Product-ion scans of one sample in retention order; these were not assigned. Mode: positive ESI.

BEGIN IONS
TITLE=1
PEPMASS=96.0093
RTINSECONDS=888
77.9966 13
82.9971 19
86.0080 36
87.0046 100
88.0325 3
88.9499 7
90.9484 5
94.0085 7
96.0091 90
END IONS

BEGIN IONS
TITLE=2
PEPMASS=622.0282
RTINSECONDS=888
216.8695 3
245.9297 4
248.9266 3
298.0540 3
309.9442 4
333.9505 3
352.9510 4
455.9878 4
540.0134 12
622.0289 100
END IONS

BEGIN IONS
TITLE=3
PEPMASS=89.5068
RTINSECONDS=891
77.0010 2
77.9994 17
82.9963 6
86.0071 3
87.0041 100
END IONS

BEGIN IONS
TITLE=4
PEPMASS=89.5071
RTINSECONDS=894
77.9987 21
82.9969 6
87.0041 100
88.0052 3
END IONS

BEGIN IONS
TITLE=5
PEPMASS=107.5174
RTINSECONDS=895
77.0021 31
77.9978 34
79.9407 18
81.9996 23
86.0067 100
87.0022 56
88.9300 25
95.0099 17
96.0082 22
105.0315 11
END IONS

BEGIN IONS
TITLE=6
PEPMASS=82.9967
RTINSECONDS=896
75.4940 14
77.5126 12
77.8408 8
77.9995 100
78.3162 10
END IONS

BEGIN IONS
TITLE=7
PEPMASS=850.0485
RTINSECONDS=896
165.9424 6
228.9248 6
245.9397 5
246.8597 5
339.1441 5
348.1372 5
675.9777 6
807.9412 8
808.0001 100
808.9987 18
END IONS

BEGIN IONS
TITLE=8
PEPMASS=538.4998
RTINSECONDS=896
363.1291 20
452.8280 18
468.2357 19
470.8535 19
494.7478 22
498.4945 78
498.9954 28
507.4958 100
516.5057 34
526.4883 23
END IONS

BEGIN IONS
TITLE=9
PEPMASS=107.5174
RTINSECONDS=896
77.0019 9
77.9988 27
82.9810 13
86.0070 50
87.0051 100
91.0078 8
95.0117 11
96.0094 21
97.9502 13
99.9483 16
END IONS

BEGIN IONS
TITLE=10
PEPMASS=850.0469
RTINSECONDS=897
227.9322 6
228.9131 9
299.9278 12
563.9746 7
675.9711 9
695.2366 6
807.9988 100
809.0027 14
810.0073 9
850.0469 15
END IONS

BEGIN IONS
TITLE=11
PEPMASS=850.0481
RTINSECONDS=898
155.9833 9
228.9099 10
246.9183 16
319.9298 12
471.9568 9
543.9608 14
675.9808 13
808.0011 100
809.0079 28
850.0458 61
END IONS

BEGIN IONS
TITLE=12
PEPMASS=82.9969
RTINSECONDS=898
77.9993 72
79.0191 100
80.0163 35
82.9939 17
END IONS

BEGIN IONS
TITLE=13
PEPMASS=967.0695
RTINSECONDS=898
205.9795 11
433.9384 11
474.2196 8
613.6416 7
615.5513 8
789.5946 7
789.9871 18
922.0083 100
923.0120 11
923.0386 13
END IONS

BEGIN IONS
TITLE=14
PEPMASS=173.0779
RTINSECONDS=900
84.9595 35
90.9046 66
92.9006 43
112.9570 37
122.0220 33
131.9312 64
132.0037 97
147.9701 46
150.0144 100
173.0800 71
END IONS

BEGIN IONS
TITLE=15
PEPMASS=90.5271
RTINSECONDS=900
77.9993 28
78.9983 3
81.9382 4
82.9971 8
86.0074 5
87.0041 100
88.0047 4
88.0229 4
88.9306 2
END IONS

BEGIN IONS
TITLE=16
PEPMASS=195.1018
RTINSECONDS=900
126.9564 62
134.9679 100
143.9752 68
151.9642 53
156.9707 57
164.9864 69
165.1235 57
170.9727 95
172.9769 70
192.9772 64
END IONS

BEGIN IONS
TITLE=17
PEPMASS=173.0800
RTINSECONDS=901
84.9596 30
90.9041 29
113.9623 23
130.9667 41
131.9308 90
132.0035 82
133.9288 26
149.9406 29
150.0144 100
173.0797 70
END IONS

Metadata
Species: Citrus sinensis
Mass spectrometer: maXis 4G
Preparation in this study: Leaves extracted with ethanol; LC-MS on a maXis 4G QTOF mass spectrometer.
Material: leaf
Extract: ethanol
Method: maXis 4G LC-MS
Data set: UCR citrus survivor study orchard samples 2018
